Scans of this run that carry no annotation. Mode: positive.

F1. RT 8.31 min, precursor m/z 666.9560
87.0449 999
599.4291 847
646.9318 409
665.4383 371
158.9625 361
664.4523 333
226.9541 281
200.1190 276
600.4107 209
287.1147 181
663.4540 181
241.1091 162
329.0543 162
625.3358 162
516.2844 157
647.3938 157
257.0066 152
296.8703 152
588.3890 147
622.4465 147
626.5080 147
257.0638 143

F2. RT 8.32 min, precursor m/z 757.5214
757.5192 999
365.1312 133
755.0471 66
226.9496 41
755.5455 39
366.1324 23
575.2550 21
389.2527 21
117.0866 19
87.0406 17
754.5456 17
331.7330 17
420.8849 17
216.9220 16
252.8764 16
487.3299 16
337.1100 16
669.4734 15
754.4948 15
90.9766 15
663.4022 14
721.4761 14

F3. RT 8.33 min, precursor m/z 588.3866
588.3864 999
565.3879 57
565.8870 56
586.3560 52
184.8922 49
177.0983 46
252.8783 43
249.1539 42
386.7566 42
90.9770 39
293.7036 39
545.3622 37
226.9512 36
312.3666 36
585.4498 36
450.3443 33
93.0686 32
183.0993 32
215.1597 32
157.1317 30
199.1453 29
257.9916 29

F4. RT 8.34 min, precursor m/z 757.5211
757.5211 999
755.5531 46
755.0419 40
215.1480 20
117.0892 19
365.1314 15
175.1324 13
755.1910 12
747.0226 12
755.4686 11
244.1580 10
746.5260 10
133.0937 9
755.9770 9
393.2914 9
443.3152 9
737.5045 8
755.3826 8
166.1293 8
313.2033 8
753.4841 8
184.8906 7

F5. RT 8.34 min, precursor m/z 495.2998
495.3033 999
226.9502 57
252.8837 44
362.9235 42
249.1482 33
158.9635 31
196.7651 30
302.9722 27
488.0014 25
493.3299 25
294.9368 23
493.3623 23
378.8285 22
489.7332 20
493.5260 20
480.8315 20
191.1066 19
452.0063 19
222.9369 18
380.8629 18
81.0673 17
250.8895 17

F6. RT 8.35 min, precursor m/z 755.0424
755.0369 999
365.1336 594
117.0916 502
752.5458 370
226.9505 290
505.3532 282
753.4826 273
215.1462 264
158.9603 255
719.4960 238
244.1686 216
695.8135 194
175.1278 189
619.3984 189
737.5301 189
118.0936 185
311.7191 172
736.1440 172
741.4003 172
545.3644 167
680.4609 167
751.5134 167

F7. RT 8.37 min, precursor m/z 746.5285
744.8499 999
117.0896 672
744.1658 481
233.1752 310
215.1437 290
175.1324 245
744.5012 222
244.1669 219
743.5339 214
184.8904 211
273.1972 196
115.0720 182
186.1259 182
255.1626 168
742.5127 157
362.9286 142
505.3382 125
234.1829 122
343.2466 120
158.9625 117
302.2107 105
105.9022 102

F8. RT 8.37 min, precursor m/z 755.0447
755.0475 999
117.0893 461
233.1784 210
331.2047 201
226.9478 163
175.1326 157
753.5007 148
418.2966 139
735.4884 133
158.9619 124
389.2617 118
585.8250 118
677.4543 115
118.0903 106
293.0802 106
352.9056 103
87.0448 100
349.2630 100
745.5184 100
301.8156 98
737.5194 98
561.3592 95

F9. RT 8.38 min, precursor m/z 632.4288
632.4328 999
226.9541 208
158.9667 75
362.9244 66
227.9505 53
184.8918 45
337.1001 41
505.3389 40
629.9399 40
175.1334 36
362.9579 36
498.9054 33
543.3552 33
412.8618 32
628.7537 31
233.1849 28
611.4248 28
264.1672 27
177.0087 27
430.9321 27
498.8238 27
195.1603 26

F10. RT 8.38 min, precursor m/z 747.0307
744.8438 999
745.5174 769
745.1821 725
117.0910 625
244.1666 374
186.1251 342
273.1904 307
101.0969 295
313.1965 289
175.1326 277
215.1409 262
621.4146 253
505.3391 203
447.2852 197
99.0826 189
226.9504 183
233.1734 180
389.2576 180
302.2086 162
744.7842 156
371.2408 147
133.0843 139

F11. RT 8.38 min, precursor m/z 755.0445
755.0466 999
175.1380 331
273.1814 288
302.2061 270
751.5074 270
244.1647 256
117.0889 252
255.1561 231
505.3342 231
753.4893 221
747.0579 217
752.4371 188
233.1771 181
291.2202 178
234.1939 174
346.7861 167
563.3693 156
226.9531 153
737.5117 146
187.1295 142
361.2589 139
371.2353 139

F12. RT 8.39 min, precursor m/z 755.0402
755.0447 999
226.9542 406
175.1331 336
117.0889 211
273.6949 185
302.2070 185
273.1859 172
563.3749 164
753.5318 159
737.4960 154
216.9217 149
751.5033 141
752.5002 141
101.0966 134
233.1773 126
750.0672 126
365.1423 121
389.2461 121
418.2832 121

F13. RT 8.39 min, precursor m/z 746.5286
744.8430 999
117.0905 715
215.1462 608
175.1369 557
302.2103 310
233.1863 276
244.1633 270
744.5000 248
744.2413 242
389.2505 239
99.0787 236
200.9500 228
186.1269 205
447.2973 177
563.3747 175
743.5100 160
744.1796 158
709.4712 152
563.4066 149
291.2189 121
505.3316 118
737.5166 113

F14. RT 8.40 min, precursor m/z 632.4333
632.4313 999
226.9508 263
430.9174 109
362.9288 99
158.9667 62
341.2007 58
227.9546 55
284.8139 55
627.9686 54
239.0342 50
166.0873 49
251.1492 49
161.0982 47
225.8437 47
448.9987 47
498.9204 47
625.3532 47
629.5426 45
227.0338 44
358.8882 44
357.9741 42
629.9675 42

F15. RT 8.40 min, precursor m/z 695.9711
675.4426 999
693.4805 689
226.9504 619
158.9657 589
229.1398 559
692.4203 559
346.7899 529
216.9238 509
90.9791 460
316.2072 450
575.3423 440
218.9250 430
693.3754 410
695.9810 410
417.2356 400
692.4701 380
309.2160 350
273.1909 330
623.4274 330
368.3608 320
179.1020 310
87.0453 300

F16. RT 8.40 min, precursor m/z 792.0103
757.5214 999
758.0289 680
758.5273 235
789.4875 225
790.4865 160
756.5226 158
788.8714 156
747.4760 153
483.3768 149
759.0150 116
226.9519 112
757.0211 107
184.8909 91
320.8636 91
184.0699 88
325.2853 86
625.1167 86
788.6192 86
651.9577 79
422.9056 77
789.5810 77
789.3752 74

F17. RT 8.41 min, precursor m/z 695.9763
695.9785 999
87.0443 653
226.9510 353
184.8891 225
675.9481 198
675.4312 188
229.1410 175
646.4548 175
652.4523 161
259.1632 145
415.2260 141
692.4815 141
692.4431 135
163.1518 128
200.1178 128
693.4362 128
215.1072 121
665.2672 121
667.7488 111
693.3661 111
261.1757 108
456.8341 108

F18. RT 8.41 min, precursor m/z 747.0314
745.5139 999
745.1719 849
744.8486 653
175.1327 445
302.2076 314
233.1731 302
226.9539 244
679.4667 227
215.1465 223
744.5073 215
186.1209 191
331.2283 155
744.1534 150
115.0762 148
447.3005 143
745.3943 138
272.1772 131
101.0972 126
639.4977 109
619.4024 106
488.3334 97
745.3495 97

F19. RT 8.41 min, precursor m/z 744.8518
744.8433 999
117.0908 530
186.1222 483
215.1466 254
244.1640 198
184.8874 181
81.0307 179
496.8444 167
175.1327 159
99.0802 156
200.9523 151
226.9513 151
448.3074 148
503.3039 148
679.4605 148
115.0771 142
233.1731 142
742.4979 142
737.5005 134
302.2040 128
563.3751 120
698.9476 117

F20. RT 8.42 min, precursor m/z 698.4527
698.4525 999
696.4787 106
695.9725 87
87.0428 32
430.9093 31
226.9494 30
203.1324 22
287.1890 21
646.9311 19
337.1048 18
675.4453 17
646.4296 16
90.9747 15
654.4348 14
284.2062 14
284.1555 13
145.0827 13
385.2411 12
676.4546 11
669.4264 11
200.9517 11
158.9629 11

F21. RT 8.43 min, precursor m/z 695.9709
695.9697 999
87.0441 604
226.9543 417
675.4498 417
200.1205 378
646.4303 293
258.1696 268
692.4784 259
229.1423 251
693.5048 238
203.1318 221
675.9702 196
676.9653 196
341.1868 174
420.8864 170
265.0814 166
395.2872 166
117.0903 157
184.8887 157
145.0743 149
248.9321 145
647.9278 145

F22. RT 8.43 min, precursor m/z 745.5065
175.1292 999
273.1875 827
117.0886 741
743.0005 620
505.3470 611
742.4969 603
226.9493 577
244.1662 568
115.0759 551
186.1234 543
101.0944 534
157.1236 508
387.2407 508
371.2520 491
563.3835 456
720.0045 456
215.1429 439
680.4560 413
737.4882 388
677.4368 370
561.4305 353
388.8523 345

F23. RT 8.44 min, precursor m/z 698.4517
698.4534 999
695.9744 88
696.4758 87
226.9529 44
87.0449 35
675.9473 32
675.4464 21
200.1187 17
145.0856 14
203.1233 13
184.8883 13
676.9466 10
258.1139 10
618.4116 9
153.0519 9
117.0921 9
158.9687 8
267.1696 8
284.2027 8
286.8421 8
627.4249 8
264.9346 8

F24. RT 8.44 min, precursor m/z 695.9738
695.9798 999
87.0434 628
226.9508 544
675.9500 463
693.4692 338
184.8888 330
675.4357 254
337.0979 214
313.2079 181
258.1673 173
342.1967 173
399.2374 161
646.4177 153
530.1649 141
200.9288 137
228.0059 137
352.8974 137
573.1600 137
676.4567 137
158.9777 133
353.8028 133
515.3206 133

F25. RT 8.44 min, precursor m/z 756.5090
756.5117 999
186.1230 74
226.9498 65
360.7726 58
488.8704 53
754.5082 53
754.5560 53
747.0360 51
215.1381 45
365.1398 44
447.2961 38
303.2044 36
720.8865 36
728.9734 36
754.0386 36
331.0480 34
681.9868 31
753.8674 30
216.9246 29
311.1938 29
389.2507 29
419.9586 29

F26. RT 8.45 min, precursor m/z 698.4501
698.4518 999
695.9710 196
696.4825 99
87.0450 82
226.9531 41
675.4500 36
203.1276 26
258.1654 23
430.9174 16
676.4606 15
652.4365 15
669.4347 13
158.9633 13
229.1365 11
690.3848 10
337.0994 10
675.8176 9
531.3240 9
659.0417 9
675.2914 9
675.9540 9
322.2393 9

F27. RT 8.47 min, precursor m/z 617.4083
617.4088 999
615.4117 111
614.9230 60
207.1412 40
101.0965 36
99.0790 35
594.4041 34
615.5622 34
614.3465 34
226.9543 31
115.0729 29
255.1645 29
438.7823 29
337.1092 27
614.4360 27
215.0845 25
582.3747 25
305.2230 24
429.2790 24
602.4273 24
85.0665 24
369.9167 24

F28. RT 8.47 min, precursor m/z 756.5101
756.5103 999
226.9511 156
331.2173 81
365.1407 73
749.3334 71
753.5525 70
754.5471 70
733.5062 66
734.8424 66
752.9918 63
337.1016 58
157.0970 56
186.1226 56
737.8307 56
753.5161 56
243.2025 55
542.7896 55
524.8439 53
607.3925 53
184.0745 51
401.2561 50
489.3572 50

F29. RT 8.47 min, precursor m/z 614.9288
611.8971 999
611.3915 288
612.4009 288
614.9220 234
90.9783 225
247.8361 211
582.3842 211
337.1016 203
354.8880 194
594.3992 189
511.3730 185
101.0974 180
612.9393 175
476.8706 166
611.5943 166
217.1014 162
137.1274 158
391.7654 158
139.0718 149
252.8674 149
339.1096 149
594.3684 149

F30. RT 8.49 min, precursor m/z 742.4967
742.4961 999
117.0932 188
184.8907 147
719.9951 147
99.0804 143
226.9554 116
739.5344 114
737.5092 97
233.1780 91
740.5156 91
474.9927 79
710.4422 73
740.0123 71
389.2535 70
449.2807 70
302.1975 61
466.3224 61
255.1706 59
738.5905 59
336.9330 57
661.4435 57
709.4953 57

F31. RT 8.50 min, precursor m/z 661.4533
661.4529 999
184.8897 114
252.8722 110
659.4863 92
87.0447 50
184.9413 46
658.9626 46
320.8755 41
123.0835 38
147.1154 38
215.1632 37
333.1706 37
617.9573 36
80.9470 35
371.2361 35
484.9945 35
541.3560 35
659.9105 34
101.0939 32
354.3056 32
216.9241 31
81.0301 29

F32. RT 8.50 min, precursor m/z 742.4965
742.5020 999
740.0168 262
226.9477 147
738.5173 145
739.4879 129
233.1738 125
90.9773 108
719.4942 94
135.0053 90
291.2394 86
157.0998 82
505.3312 80
258.9554 76
306.2693 76
287.1955 74
624.4555 74
728.8101 74
135.1154 72
247.8382 70
740.9875 68
101.0652 65
262.2525 65

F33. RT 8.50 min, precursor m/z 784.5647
117.0912 999
784.5639 861
781.5364 792
783.0486 766
226.9538 594
175.1339 500
322.2415 482
781.5895 474
782.5225 465
781.4763 448
750.5154 405
90.9779 396
782.5801 353
252.8843 344
682.3645 336
677.4548 327
769.5869 327
698.9565 319
244.1676 301
321.1674 301
782.8018 293
270.9724 284

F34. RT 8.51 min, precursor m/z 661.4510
661.4494 999
659.4686 56
658.9762 49
388.8582 43
659.5185 42
216.9200 38
252.8771 37
658.5170 34
309.2742 31
659.4033 31
263.2439 29
311.2624 29
612.9022 29
551.7642 28
491.1246 27
658.8918 27
206.1407 27
640.9457 26
177.1198 25
233.0730 25
519.2739 25
325.1922 24

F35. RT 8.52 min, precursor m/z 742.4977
742.4918 999
739.5397 104
737.5019 82
233.1749 75
101.0966 73
720.5082 73
332.9276 70
389.2747 68
739.4832 66
117.0914 62
719.4952 61
738.4552 61
158.9625 52
226.8587 52
476.3160 52
739.7114 52
740.0086 51
661.4654 49
316.2102 48
264.1721 46
325.2191 46
739.1485 46

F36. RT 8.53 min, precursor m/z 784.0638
784.0601 999
117.0896 818
244.1610 661
226.9514 488
233.1732 472
780.4559 417
782.5316 409
329.3234 401
445.2767 401
781.5744 393
216.9203 370
255.1599 362
184.8885 354
186.1176 354
278.2413 354
340.7454 354
310.8362 346
253.1578 307
418.7962 307
663.4681 307
115.0732 283
750.5850 283

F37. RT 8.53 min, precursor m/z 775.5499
117.0913 999
175.1326 495
215.1439 460
273.1861 266
81.0345 209
744.0315 197
244.1695 180
233.1733 171
158.9625 153
772.5012 153
773.5859 145
186.1231 130
270.7372 116
331.2400 116
505.3248 113
200.9494 110
563.3690 110
124.0747 107
355.9035 107
429.2782 104
389.8424 101
679.4492 101

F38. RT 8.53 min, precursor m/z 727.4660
725.5070 999
87.0426 502
337.1004 440
320.8712 416
704.9763 325
723.6023 315
226.9499 311
698.4695 287
724.9993 263
115.0743 229
568.5029 225
675.4468 210
242.8510 182
488.8866 182
724.6406 177
215.1380 172
397.2350 172
725.4420 172
648.4294 167
685.4310 167
214.1346 163
333.1181 163

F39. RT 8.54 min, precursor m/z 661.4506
661.4486 999
659.4611 49
524.8309 38
87.0445 31
235.1407 28
117.0895 27
184.8931 26
235.1647 26
252.8767 24
387.2318 24
378.8616 23
659.5227 23
337.1022 22
201.8057 19
320.8640 19
658.7548 19
210.1230 19
319.1864 19
183.1196 17
353.2340 17
659.1103 17
200.9497 16

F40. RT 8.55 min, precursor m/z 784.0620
784.0615 999
117.0894 350
781.5253 290
175.1303 256
186.1227 246
176.1362 216
184.8865 206
782.5190 206
781.6089 190
546.3690 186
775.5521 173
447.2904 160
621.4233 156
758.0204 153
764.1794 153
81.0304 150
780.5147 150
500.6065 146
561.8825 146
487.3201 143
622.4314 143
260.2386 140

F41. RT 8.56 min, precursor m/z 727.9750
727.9769 999
725.4974 169
87.0444 150
724.9968 135
704.4661 45
704.9727 43
726.0007 39
226.9572 32
258.1637 27
724.5349 26
337.1050 23
724.8273 22
145.0903 22
725.1461 20
197.1126 19
725.4060 17
200.1205 17
420.8905 16
158.9634 16
685.4543 16
252.8805 15
346.7932 14

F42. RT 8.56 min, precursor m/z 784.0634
784.0649 999
781.5893 268
244.1657 262
175.1306 257
447.2943 222
389.2423 212
117.0926 184
563.3715 176
233.1735 168
737.5086 168
679.4711 163
184.8915 148
337.0998 148
387.2381 143
371.2415 127
698.4550 125
779.5985 122
226.9481 120
445.2737 120
677.4480 120
200.8645 112
776.5368 112

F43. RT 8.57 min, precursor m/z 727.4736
727.4714 999
724.9938 154
725.4965 143
704.4754 42
87.0441 42
226.9474 30
705.4633 17
704.9810 16
589.3637 14
725.5677 12
475.2850 12
200.1271 11
184.8920 11
117.0931 10
252.8748 10
724.5164 10
215.1558 10
592.8105 9
81.0313 9
341.1973 8
203.1286 8
229.1404 8

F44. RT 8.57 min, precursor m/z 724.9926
724.9980 999
87.0441 489
704.4670 332
200.1240 303
722.5470 198
184.8892 192
685.4446 178
704.9749 160
721.5158 160
652.9479 149
337.0990 146
417.2453 140
675.9736 140
545.3728 137
487.3160 134
252.8786 131
647.4072 131
722.4609 131
213.1156 128
216.9236 128
721.4662 122
723.0198 122

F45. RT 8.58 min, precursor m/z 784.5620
117.0911 999
784.5552 788
226.9483 574
175.1348 563
365.1367 507
505.3372 476
783.0601 456
447.2848 348
244.1632 328
337.1099 328
778.3771 318
273.1883 277
503.3193 271
184.8897 266
621.4166 266
679.4547 266
338.1069 256
243.2095 251
780.5245 251
158.9599 241
214.1365 241
157.1247 236

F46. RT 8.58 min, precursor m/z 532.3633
226.9526 999
90.9749 299
362.9267 260
530.3421 238
158.9623 233
182.8911 220
394.8915 211
310.8463 185
529.4095 172
352.8090 163
273.0317 158
337.1194 150
144.9211 145
370.2313 141
381.2272 141
397.2006 141
405.3241 141
446.8155 136
469.7178 136
530.2029 132
159.0379 119
393.2164 119

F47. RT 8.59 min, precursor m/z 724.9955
724.9982 999
87.0440 485
704.4733 328
704.9678 204
229.1460 175
705.4822 173
258.1667 143
723.0165 123
184.8892 121
721.4905 112
252.8729 111
203.1296 99
417.2459 93
649.4020 80
399.2388 73
158.9632 71
287.6850 71
459.2588 70
235.1612 69
159.1186 67
145.0878 66
200.1251 66

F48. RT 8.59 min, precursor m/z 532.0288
532.0239 999
226.9489 562
158.9581 266
530.3431 239
529.4255 216
529.3557 185
311.0150 166
90.9768 153
448.3016 153
448.5334 149
276.1633 135
447.8061 135
447.2929 130
196.8648 126
298.8502 126
80.9458 122
255.1199 122
351.2187 117
352.7953 117
389.2312 117
200.9416 112
410.8357 112

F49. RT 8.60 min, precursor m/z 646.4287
646.4310 999
337.1042 312
643.9451 87
642.4994 76
644.4889 76
81.0315 73
644.4476 73
206.1377 66
235.1636 52
365.1314 50
329.2350 48
644.3640 48
623.4177 46
184.8907 44
320.8659 44
556.4734 44
312.9486 43
594.9081 43
233.1675 42
319.2273 38
443.3102 37
117.0970 35

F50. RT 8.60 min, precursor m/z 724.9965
724.9908 999
87.0440 582
704.4667 363
81.0306 290
704.9758 241
723.4863 179
685.4399 173
722.5267 152
252.8759 149
475.2790 146
200.1240 144
216.9240 141
720.2106 133
108.0879 127
182.8992 122
287.6920 111
705.4713 111
261.1671 108
686.4450 106
139.0772 100
297.1959 100
299.1861 100

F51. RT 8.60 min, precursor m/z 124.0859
124.0865 999
83.0594 17

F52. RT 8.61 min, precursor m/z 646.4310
646.4290 999
337.1055 195
644.4579 88
643.9514 64
643.4688 56
206.1417 47
623.4368 47
81.0296 34
264.1887 29
117.0924 28
514.9055 27
477.1390 27
643.3537 27
643.8973 26
644.3530 25
603.0214 24
623.9447 24
252.8735 24
326.0126 23
473.2935 23
242.8477 22
597.1777 21

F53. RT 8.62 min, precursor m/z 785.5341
785.5345 999
226.9504 144
447.2950 113
337.1019 107
783.5698 106
783.0659 86
782.5771 85
621.4218 75
365.1399 74
273.1866 67
783.1755 61
175.1305 59
216.9219 58
737.5062 56
302.7121 55
782.5181 55
87.0446 54
369.7771 54
781.6913 51
280.8914 47
658.8109 47
679.4605 47

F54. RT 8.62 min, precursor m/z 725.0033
724.9987 999
704.4690 700
87.0448 434
704.9686 362
226.9496 319
675.9528 294
139.0716 280
252.8781 236
721.5117 236
287.1867 232
273.1973 212
229.1417 198
543.2921 193
203.1333 179
285.1328 174
88.0510 169
337.0995 169
145.0875 164
200.8766 154
589.4753 154
711.0740 150
124.0421 145

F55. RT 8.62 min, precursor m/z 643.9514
640.4180 999
643.9491 795
640.9147 699
641.4452 604
641.9134 472
226.9512 427
184.8910 336
640.9605 300
81.0347 227
641.3350 227
642.4124 227
640.6664 209
641.5069 204
438.7978 191
255.1554 186
463.8465 182
128.9584 177
157.1346 177
625.9358 173
289.1400 168
640.8456 154
641.3934 154

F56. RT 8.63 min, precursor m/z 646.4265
646.4301 999
643.9559 119
337.1065 85
644.4533 70
157.1217 41
226.9444 37
99.0802 34
264.1768 34
643.4484 23
233.1732 22
643.5738 21
378.8146 18
477.3589 17
273.1931 17
612.9260 17
643.3997 17
235.1601 15
356.2515 15
503.3911 15
306.9002 14
546.3570 14
641.8379 14

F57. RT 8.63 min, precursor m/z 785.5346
785.5332 999
365.1319 148
184.8887 128
783.5746 93
337.1027 77
775.5639 75
81.0334 73
135.0028 65
338.1007 59
783.1865 59
226.9543 57
173.9524 50
764.1813 49
783.0652 49
564.3860 44
783.0204 43
117.0901 42
311.2095 41
352.8065 41
679.4847 40
612.0604 38
613.4256 38

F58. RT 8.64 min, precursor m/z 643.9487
640.9095 999
643.9554 704
640.3978 461
641.4041 358
642.4185 181
640.4858 170
157.1262 166
90.9751 151
282.2024 151
641.4647 151
623.9355 140
206.1384 133
87.0425 122
439.8715 122
499.8930 122
611.9341 122
610.2966 118
200.9538 114
296.1930 114
184.8902 107
244.8351 107
575.4023 107

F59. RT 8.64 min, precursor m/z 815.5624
815.5617 999
813.5754 94
525.3492 86
226.9505 84
150.1241 79
787.0347 60
337.0981 58
786.5468 58
233.1745 56
326.2281 50
813.0495 47
813.0759 47
101.0972 45
267.1671 45
117.0891 43
184.8875 43
737.4960 42
813.4127 41
264.2625 40
87.0427 38
583.4047 38
676.7562 38

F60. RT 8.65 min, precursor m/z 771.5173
771.5140 999
226.9561 244
769.0411 154
498.9067 132
745.5200 98
769.5140 89
337.1007 78
294.9276 73
430.9099 71
161.1324 68
749.5187 68
498.9473 63
470.8098 59
476.3481 59
619.4052 59
390.7480 57
735.9254 55
769.8502 55
287.1839 54
575.8756 49
717.8885 49
383.2451 48

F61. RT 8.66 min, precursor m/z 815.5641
815.5613 999
175.1323 68
813.5944 53
813.5457 36
87.0458 34
346.7828 34
525.3584 31
226.9545 30
388.8588 29
496.3319 29
813.0832 28
612.8022 28
438.2868 27
447.2746 27
812.6437 25
273.1809 24
727.4742 23
368.9717 22
813.7222 22
264.2694 22
554.3635 22
727.9769 22

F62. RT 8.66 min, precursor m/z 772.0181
772.0212 999
770.5139 460
226.9505 339
769.5378 97
745.5108 72
475.2841 71
769.0558 69
87.0426 68
430.9275 65
769.8756 65
320.8623 62
487.3360 62
749.0145 62
301.2114 60
100.0797 57
652.5651 57
768.5492 57
173.1401 56
769.9163 56
566.8918 55
238.9518 53
362.9207 53

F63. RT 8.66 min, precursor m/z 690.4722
690.4722 999
216.9226 200
274.7106 194
688.4860 179
346.7840 160
643.4388 138
644.4508 138
687.4755 132
241.0983 122
157.1222 119
226.9503 116
206.1396 106
687.5433 106
686.4295 103
688.3140 103
81.0321 97
184.8848 97
399.3238 97
573.4114 97
686.7547 94
456.6889 85
645.4080 81

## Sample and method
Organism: Homo sapiens
Acquired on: maXis
Study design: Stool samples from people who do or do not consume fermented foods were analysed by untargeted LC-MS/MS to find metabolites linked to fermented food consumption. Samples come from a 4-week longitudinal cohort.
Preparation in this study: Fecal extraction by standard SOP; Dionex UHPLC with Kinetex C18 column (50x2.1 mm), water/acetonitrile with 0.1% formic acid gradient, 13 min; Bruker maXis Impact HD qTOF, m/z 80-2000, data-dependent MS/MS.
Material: feces
Study: Danone fermentation study
